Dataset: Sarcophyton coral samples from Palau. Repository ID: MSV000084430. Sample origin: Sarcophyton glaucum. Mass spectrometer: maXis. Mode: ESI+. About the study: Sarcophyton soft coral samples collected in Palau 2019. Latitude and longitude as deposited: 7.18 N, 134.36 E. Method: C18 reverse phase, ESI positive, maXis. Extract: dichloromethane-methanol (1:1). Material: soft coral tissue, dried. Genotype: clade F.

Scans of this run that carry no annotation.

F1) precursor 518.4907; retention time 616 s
93.035: 9 / 107.053: 11 / 109.070: 11 / 213.144: 12 / 233.133: 13 / 250.236: 16 / 261.168: 39 / 262.237: 100 / 263.248: 19 / 280.250: 34 / 291.198: 9 / 363.165: 9 / 515.357: 33 / 515.410: 21 / 516.353: 22 / 516.395: 18

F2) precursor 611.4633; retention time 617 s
323.186: 11 / 353.200: 15 / 354.199: 6 / 355.214: 100 / 356.218: 22 / 357.226: 4 / 608.434: 9 / 608.670: 8 / 609.465: 52 / 609.671: 4 / 611.465: 61

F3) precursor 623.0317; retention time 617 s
269.921: 5 / 289.930: 5 / 331.943: 7 / 339.182: 6 / 351.949: 6 / 369.195: 7 / 371.213: 4 / 393.964: 14 / 413.970: 10 / 415.965: 13 / 455.982: 17 / 457.977: 6 / 475.990: 18 / 477.984: 32 / 478.982: 4 / 540.003: 90 / 541.009: 11 / 558.013: 26 / 620.478: 5 / 621.448: 5 / 621.486: 6 / 623.032: 100

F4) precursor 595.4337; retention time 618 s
131.056: 2 / 135.088: 3 / 147.089: 2 / 309.207: 9 / 310.209: 2 / 310.298: 2 / 325.202: 3 / 337.168: 41 / 338.169: 6 / 339.182: 10 / 339.222: 3 / 341.198: 23 / 342.202: 4 / 343.218: 7 / 537.423: 7 / 539.431: 2 / 592.460: 5 / 592.675: 3 / 593.417: 10 / 593.456: 11 / 593.679: 3 / 595.433: 100

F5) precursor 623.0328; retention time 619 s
245.918: 3 / 269.921: 4 / 289.930: 4 / 290.917: 3 / 331.944: 9 / 351.951: 8 / 369.194: 9 / 393.962: 15 / 395.959: 3 / 413.969: 9 / 415.966: 9 / 455.983: 11 / 475.990: 20 / 477.986: 25 / 540.004: 66 / 541.007: 6 / 558.016: 23 / 621.449: 6 / 621.503: 7 / 623.032: 100

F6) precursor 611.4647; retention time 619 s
107.056: 3 / 119.055: 3 / 149.070: 3 / 296.321: 6 / 323.189: 13 / 341.199: 4 / 352.184: 4 / 353.202: 19 / 354.201: 4 / 355.214: 79 / 356.219: 18 / 357.230: 10 / 358.235: 7 / 359.208: 3 / 551.444: 4 / 608.435: 17 / 608.669: 11 / 609.451: 51 / 609.673: 8 / 611.463: 100

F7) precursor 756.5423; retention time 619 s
147.986: 1 / 184.050: 2 / 216.078: 2 / 246.133: 1 / 274.130: 1 / 275.119: 1 / 292.140: 1 / 302.125: 2 / 320.136: 4 / 381.308: 1 / 471.345: 1 / 472.265: 1 / 584.392: 4 / 585.392: 2 / 644.411: 4 / 645.416: 1 / 696.517: 6 / 697.525: 3 / 752.552: 1 / 753.548: 10 / 754.569: 4 / 756.542: 100

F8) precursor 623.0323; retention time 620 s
331.942: 6 / 351.951: 7 / 369.193: 5 / 369.233: 3 / 393.963: 12 / 413.970: 12 / 415.966: 10 / 416.952: 4 / 455.984: 15 / 457.976: 6 / 475.989: 16 / 477.985: 30 / 478.986: 4 / 540.003: 85 / 541.008: 10 / 558.015: 30 / 559.017: 4 / 561.430: 5 / 621.450: 7 / 621.500: 4 / 623.032: 100

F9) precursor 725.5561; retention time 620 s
469.310: 33 / 470.313: 7 / 471.317: 3 / 561.423: 4 / 562.430: 2 / 593.513: 4 / 594.515: 2 / 685.440: 2 / 686.447: 1 / 722.584: 2 / 723.562: 3 / 725.557: 100

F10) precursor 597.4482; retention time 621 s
119.056: 4 / 135.091: 4 / 161.107: 4 / 181.027: 10 / 251.181: 5 / 309.206: 71 / 310.209: 12 / 325.204: 4 / 339.180: 12 / 339.229: 8 / 341.197: 63 / 342.200: 16 / 343.215: 24 / 344.218: 5 / 345.228: 8 / 369.229: 6 / 537.423: 11 / 538.432: 5 / 539.437: 7 / 594.421: 9 / 595.434: 57 / 597.448: 100

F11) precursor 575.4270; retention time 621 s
159.091: 1 / 191.007: 1 / 317.199: 2 / 320.244: 2 / 321.169: 2 / 323.185: 2 / 333.153: 1 / 351.168: 4 / 463.297: 22 / 464.298: 6 / 465.305: 1 / 572.442: 2 / 573.447: 5 / 575.427: 100

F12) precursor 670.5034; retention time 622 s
101.037: 1 / 121.071: 1 / 157.077: 1 / 179.056: 1 / 334.115: 1 / 350.294: 1 / 381.341: 1 / 399.241: 1 / 411.277: 1 / 417.302: 11 / 418.300: 2 / 446.246: 8 / 447.250: 2 / 558.376: 22 / 559.379: 8 / 560.381: 2 / 611.447: 3 / 612.446: 2 / 667.523: 5 / 668.526: 3 / 668.576: 3 / 670.503: 100

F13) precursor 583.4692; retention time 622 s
299.184: 2 / 323.187: 3 / 324.190: 2 / 325.201: 11 / 326.207: 4 / 327.218: 22 / 328.222: 4 / 329.196: 2 / 329.236: 7 / 580.441: 8 / 580.631: 2 / 581.271: 2 / 581.455: 37 / 583.467: 100

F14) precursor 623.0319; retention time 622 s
309.207: 11 / 329.946: 4 / 331.943: 9 / 351.949: 5 / 365.199: 5 / 371.211: 28 / 373.958: 6 / 393.962: 20 / 413.971: 9 / 415.962: 11 / 455.981: 19 / 457.977: 5 / 475.987: 16 / 477.986: 27 / 478.982: 4 / 540.003: 75 / 541.005: 8 / 558.015: 23 / 563.447: 4 / 621.452: 10 / 621.503: 6 / 623.032: 100

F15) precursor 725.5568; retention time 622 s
307.186: 1 / 331.254: 3 / 337.261: 2 / 352.301: 2 / 358.301: 2 / 416.314: 3 / 422.305: 2 / 424.308: 2 / 469.310: 34 / 470.313: 11 / 559.478: 2 / 561.425: 2 / 593.505: 4 / 657.501: 1 / 661.544: 1 / 662.550: 3 / 665.515: 2 / 685.445: 3 / 686.451: 2 / 722.575: 3 / 723.559: 7 / 725.557: 100

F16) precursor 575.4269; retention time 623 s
267.194: 1 / 317.164: 1 / 317.199: 1 / 321.172: 2 / 323.184: 5 / 351.168: 6 / 352.174: 1 / 463.299: 20 / 464.301: 7 / 572.438: 2 / 572.473: 2 / 573.421: 6 / 575.427: 100

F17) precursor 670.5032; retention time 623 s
123.087: 2 / 255.193: 2 / 271.192: 2 / 417.301: 39 / 418.304: 6 / 446.247: 8 / 447.250: 2 / 558.375: 23 / 559.379: 8 / 609.445: 2 / 611.466: 3 / 667.512: 10 / 668.532: 5 / 668.584: 3 / 670.504: 100

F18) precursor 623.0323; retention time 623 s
309.205: 7 / 331.943: 10 / 351.949: 6 / 367.250: 5 / 369.232: 6 / 371.211: 100 / 372.214: 5 / 393.964: 16 / 413.970: 8 / 415.965: 11 / 455.982: 15 / 475.989: 14 / 477.985: 27 / 540.004: 69 / 541.005: 7 / 558.015: 20 / 559.022: 5 / 563.438: 4 / 621.459: 4 / 621.503: 5 / 623.032: 93

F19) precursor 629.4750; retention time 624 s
371.210: 100 / 372.215: 22 / 627.460: 22 / 629.475: 15

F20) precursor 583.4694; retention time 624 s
121.071: 6 / 157.074: 4 / 282.269: 5 / 297.194: 4 / 323.188: 6 / 324.188: 12 / 325.202: 31 / 326.203: 8 / 327.183: 5 / 327.218: 73 / 328.222: 18 / 329.201: 4 / 329.235: 22 / 331.182: 7 / 580.446: 33 / 580.633: 6 / 581.274: 6 / 581.366: 5 / 581.453: 100 / 583.469: 98

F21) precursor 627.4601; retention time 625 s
371.210: 100 / 372.213: 24 / 627.459: 18

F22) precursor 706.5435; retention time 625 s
374.295: 12 / 375.295: 4 / 438.296: 29 / 439.296: 7 / 440.294: 2 / 447.243: 10 / 448.250: 3 / 449.260: 13 / 450.264: 5 / 551.325: 2 / 572.503: 3 / 594.404: 2 / 607.396: 2 / 641.513: 2 / 642.543: 24 / 643.546: 8 / 644.550: 4 / 663.446: 2 / 703.555: 4 / 704.509: 2 / 704.593: 2 / 706.543: 100

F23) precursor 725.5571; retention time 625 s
108.017: 1 / 337.258: 3 / 352.311: 3 / 416.313: 3 / 469.308: 33 / 470.312: 7 / 471.311: 1 / 593.516: 2 / 685.441: 2 / 722.545: 2 / 723.550: 3 / 725.557: 100

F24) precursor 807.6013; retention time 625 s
128.113: 1 / 147.090: 1 / 196.053: 1 / 210.166: 4 / 228.184: 1 / 371.201: 1 / 527.356: 1 / 528.349: 1 / 572.491: 2 / 573.502: 1 / 580.452: 1 / 610.550: 1 / 627.443: 1 / 673.543: 1 / 725.552: 1 / 741.587: 1 / 788.589: 1 / 804.582: 1 / 804.695: 1 / 805.575: 2 / 805.653: 2 / 807.600: 100

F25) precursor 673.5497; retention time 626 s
147.089: 2 / 163.126: 2 / 175.125: 2 / 221.059: 2 / 267.072: 3 / 310.261: 5 / 381.343: 4 / 417.303: 35 / 418.305: 9 / 446.249: 4 / 451.226: 7 / 452.223: 2 / 558.375: 8 / 563.354: 31 / 564.353: 11 / 604.531: 8 / 605.536: 4 / 611.514: 3 / 613.460: 3 / 670.505: 20 / 671.497: 31 / 673.545: 100

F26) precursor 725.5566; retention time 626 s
337.261: 2 / 469.309: 41 / 470.313: 9 / 471.315: 2 / 593.511: 3 / 723.548: 2 / 725.556: 100

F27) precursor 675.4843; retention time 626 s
417.302: 14 / 563.353: 15 / 564.356: 5 / 605.535: 4 / 673.541: 100 / 675.486: 94

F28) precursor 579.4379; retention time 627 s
145.071: 3 / 159.093: 3 / 173.109: 3 / 262.237: 4 / 284.280: 3 / 298.261: 4 / 321.170: 6 / 323.186: 21 / 324.190: 8 / 325.201: 19 / 326.206: 3 / 327.217: 5 / 576.430: 11 / 576.493: 6 / 577.425: 60 / 579.437: 100

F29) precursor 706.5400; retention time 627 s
111.087: 8 / 359.286: 8 / 374.293: 13 / 438.287: 9 / 439.311: 5 / 447.244: 25 / 448.244: 12 / 449.258: 62 / 450.267: 20 / 451.311: 6 / 453.294: 6 / 607.391: 9 / 642.541: 18 / 685.540: 6 / 687.553: 6 / 689.570: 6 / 703.521: 17 / 703.564: 18 / 704.494: 14 / 704.545: 17 / 704.634: 8 / 706.542: 100

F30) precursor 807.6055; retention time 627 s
496.322: 87 / 804.634: 99 / 805.563: 100 / 805.623: 95

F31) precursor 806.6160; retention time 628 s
496.324: 1 / 806.616: 100

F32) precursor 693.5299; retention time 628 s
317.233: 1 / 353.219: 1 / 411.262: 4 / 412.271: 1 / 436.283: 1 / 651.487: 1 / 690.522: 1 / 691.524: 1 / 693.529: 100

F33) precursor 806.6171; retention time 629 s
806.617: 100

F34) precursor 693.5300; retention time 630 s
411.265: 4 / 412.271: 1 / 630.543: 1 / 651.474: 1 / 693.530: 100

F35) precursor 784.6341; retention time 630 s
247.226: 5 / 259.226: 16 / 260.233: 5 / 276.254: 100 / 277.257: 25 / 294.266: 12 / 328.311: 21 / 329.314: 6 / 394.360: 5 / 406.360: 5 / 424.372: 15 / 586.555: 34 / 587.560: 15 / 588.568: 10 / 604.566: 20 / 605.572: 10 / 766.623: 12 / 767.627: 5

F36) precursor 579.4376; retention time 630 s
323.187: 100 / 324.190: 20 / 325.201: 8 / 577.425: 5 / 579.437: 52

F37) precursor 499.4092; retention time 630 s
145.077: 1 / 221.168: 2 / 241.140: 1 / 243.154: 10 / 244.156: 2 / 300.314: 1 / 497.258: 2 / 497.392: 3 / 499.408: 100

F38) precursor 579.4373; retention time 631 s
323.186: 100 / 324.190: 22 / 325.198: 5 / 579.437: 45

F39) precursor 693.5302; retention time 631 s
152.043: 2 / 224.183: 1 / 236.144: 1 / 335.246: 1 / 374.294: 4 / 375.297: 1 / 376.307: 1 / 411.266: 4 / 412.266: 1 / 434.273: 1 / 438.298: 6 / 439.297: 1 / 545.489: 1 / 563.522: 1 / 630.544: 8 / 631.549: 2 / 632.552: 1 / 651.488: 1 / 690.509: 1 / 691.460: 1 / 691.510: 1 / 693.530: 100

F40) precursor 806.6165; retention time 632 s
158.941: 1 / 210.166: 1 / 496.319: 1 / 579.437: 1 / 678.609: 1 / 803.597: 1 / 804.626: 1 / 806.616: 100

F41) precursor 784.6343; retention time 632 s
111.084: 6 / 259.226: 13 / 276.254: 100 / 277.256: 15 / 294.267: 12 / 328.308: 14 / 375.241: 6 / 394.356: 7 / 395.359: 5 / 403.273: 7 / 424.371: 12 / 425.378: 5 / 579.441: 6 / 586.555: 29 / 587.557: 19 / 588.568: 9 / 604.564: 14 / 766.623: 10 / 781.591: 9 / 782.580: 5 / 782.628: 5 / 784.635: 8

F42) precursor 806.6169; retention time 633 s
85.029: 1 / 95.051: 1 / 123.014: 1 / 196.049: 1 / 210.165: 1 / 224.181: 1 / 293.194: 1 / 321.256: 1 / 380.285: 1 / 393.305: 1 / 611.565: 1 / 678.606: 1 / 737.560: 1 / 787.648: 1 / 789.569: 1 / 802.602: 1 / 803.533: 1 / 803.632: 2 / 803.752: 1 / 804.549: 1 / 804.629: 2 / 806.616: 100

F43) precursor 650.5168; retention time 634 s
150.067: 9 / 280.174: 10 / 336.316: 10 / 358.299: 10 / 367.178: 26 / 395.277: 8 / 422.300: 33 / 423.299: 7 / 424.302: 9 / 579.441: 9 / 580.435: 8 / 581.455: 14 / 584.491: 7 / 586.517: 25 / 587.519: 13 / 589.458: 12 / 647.516: 15 / 648.104: 16 / 648.441: 15 / 648.527: 20 / 648.779: 14 / 650.518: 100

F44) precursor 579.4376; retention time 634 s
121.072: 4 / 161.108: 4 / 323.187: 100 / 324.190: 22 / 325.201: 60 / 326.204: 8 / 327.217: 5 / 341.198: 4 / 577.421: 8 / 579.438: 90

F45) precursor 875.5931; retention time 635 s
259.079: 5 / 277.093: 3 / 305.088: 5 / 323.100: 17 / 324.106: 3 / 362.155: 4 / 379.163: 4 / 705.450: 2 / 763.467: 2 / 806.617: 18 / 807.622: 13 / 808.624: 3 / 812.599: 3 / 815.571: 11 / 816.573: 7 / 872.624: 42 / 873.626: 30 / 875.589: 100

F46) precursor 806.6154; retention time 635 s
128.115: 3 / 184.051: 3 / 184.863: 1 / 210.165: 5 / 221.088: 1 / 239.160: 1 / 253.117: 2 / 331.255: 1 / 383.355: 2 / 505.387: 1 / 623.419: 1 / 667.616: 1 / 678.609: 2 / 719.511: 1 / 738.598: 1 / 785.578: 1 / 803.215: 1 / 803.596: 5 / 803.679: 2 / 804.595: 6 / 804.663: 3 / 806.614: 100

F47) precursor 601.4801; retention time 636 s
179.122: 2 / 301.197: 1 / 343.216: 3 / 345.230: 28 / 346.235: 7 / 347.185: 1 / 599.462: 9 / 601.481: 100

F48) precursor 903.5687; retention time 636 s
503.239: 15 / 520.236: 5 / 521.252: 9 / 537.245: 22 / 538.255: 49 / 539.258: 18 / 540.257: 5 / 565.243: 32 / 566.247: 15 / 567.253: 5 / 581.270: 12 / 607.255: 22 / 608.260: 12 / 624.264: 14 / 625.265: 100 / 626.270: 41 / 627.268: 9 / 628.268: 7 / 885.560: 23 / 886.555: 22 / 887.568: 6 / 903.571: 95

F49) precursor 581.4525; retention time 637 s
323.186: 41 / 324.190: 10 / 325.202: 100 / 326.207: 23 / 327.216: 4 / 579.447: 51 / 581.450: 90

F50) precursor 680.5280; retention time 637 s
138.025: 4 / 339.218: 3 / 340.220: 3 / 358.298: 3 / 359.300: 4 / 360.276: 11 / 362.291: 3 / 383.250: 5 / 399.243: 32 / 400.247: 4 / 422.298: 10 / 423.302: 10 / 424.279: 32 / 425.279: 6 / 611.456: 3 / 612.522: 3 / 613.536: 10 / 616.529: 34 / 617.529: 15 / 677.534: 40 / 678.535: 15 / 680.527: 100

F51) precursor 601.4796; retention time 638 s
301.198: 1 / 343.212: 3 / 345.229: 25 / 346.235: 6 / 347.185: 1 / 347.238: 2 / 598.457: 1 / 599.461: 5 / 601.479: 100

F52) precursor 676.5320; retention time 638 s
210.165: 6 / 331.254: 4 / 352.309: 10 / 353.314: 13 / 358.299: 14 / 359.297: 4 / 360.279: 6 / 360.316: 4 / 417.309: 4 / 422.300: 39 / 423.301: 8 / 424.278: 11 / 548.497: 3 / 611.474: 4 / 612.533: 34 / 613.532: 13 / 616.527: 14 / 617.542: 4 / 673.543: 12 / 674.507: 4 / 674.541: 7 / 676.531: 100

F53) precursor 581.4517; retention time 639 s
323.186: 100 / 324.190: 23 / 325.201: 13 / 326.206: 4 / 327.218: 9 / 579.438: 24 / 581.451: 41

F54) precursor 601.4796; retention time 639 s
345.230: 29 / 346.234: 7 / 599.464: 3 / 601.479: 100

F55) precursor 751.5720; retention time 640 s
323.185: 1 / 361.269: 1 / 469.308: 2 / 694.541: 1 / 749.562: 1 / 751.572: 100

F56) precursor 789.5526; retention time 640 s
207.082: 2 / 233.061: 1 / 235.079: 2 / 251.074: 1 / 261.062: 1 / 279.072: 9 / 280.079: 2 / 297.084: 7 / 298.086: 1 / 323.188: 1 / 353.145: 1 / 617.401: 3 / 623.471: 1 / 674.460: 2 / 677.427: 5 / 678.433: 2 / 729.528: 9 / 730.532: 5 / 731.533: 2 / 786.588: 15 / 787.593: 8 / 789.552: 100

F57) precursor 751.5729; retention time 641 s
323.188: 1 / 324.188: 1 / 469.311: 2 / 470.319: 1 / 694.544: 3 / 695.549: 2 / 751.572: 100

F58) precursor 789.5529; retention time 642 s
207.082: 3 / 217.068: 1 / 233.062: 2 / 235.075: 2 / 251.075: 2 / 261.059: 1 / 279.072: 12 / 280.077: 2 / 297.083: 9 / 353.150: 2 / 505.272: 2 / 617.402: 4 / 618.407: 3 / 674.456: 2 / 677.423: 5 / 678.425: 2 / 729.532: 10 / 730.533: 4 / 731.541: 2 / 786.589: 16 / 787.590: 9 / 789.553: 100

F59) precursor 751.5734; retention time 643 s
121.071: 1 / 181.061: 1 / 307.285: 1 / 361.265: 2 / 374.301: 1 / 411.263: 1 / 438.300: 3 / 469.310: 3 / 470.309: 1 / 597.453: 1 / 598.448: 1 / 630.547: 2 / 631.546: 1 / 685.532: 1 / 694.544: 13 / 695.550: 3 / 696.546: 2 / 748.558: 1 / 748.627: 1 / 749.557: 2 / 749.603: 1 / 751.573: 100

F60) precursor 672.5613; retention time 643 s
108.016: 19 / 334.300: 7 / 352.311: 100 / 353.315: 24 / 416.312: 34 / 417.317: 10 / 422.299: 5 / 612.533: 5

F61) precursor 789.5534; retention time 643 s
205.066: 1 / 207.080: 2 / 217.066: 1 / 233.063: 2 / 235.080: 2 / 251.077: 2 / 261.059: 4 / 279.072: 19 / 280.075: 3 / 297.084: 12 / 298.089: 2 / 353.149: 4 / 505.278: 1 / 617.401: 4 / 618.401: 2 / 674.464: 1 / 677.427: 6 / 729.529: 8 / 730.535: 6 / 786.588: 13 / 787.590: 9 / 789.553: 100

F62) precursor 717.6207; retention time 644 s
90.003: 4 / 108.016: 25 / 352.312: 100 / 353.315: 26 / 398.300: 8 / 416.313: 79 / 417.317: 24 / 418.311: 6 / 714.528: 4

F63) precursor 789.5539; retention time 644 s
207.081: 2 / 224.181: 2 / 233.063: 5 / 235.081: 2 / 261.060: 5 / 279.072: 25 / 280.076: 4 / 297.083: 13 / 298.087: 2 / 353.148: 3 / 505.271: 1 / 617.405: 3 / 618.408: 1 / 677.421: 4 / 678.437: 2 / 729.537: 9 / 730.536: 4 / 731.544: 1 / 785.587: 2 / 786.592: 12 / 787.597: 6 / 789.552: 100
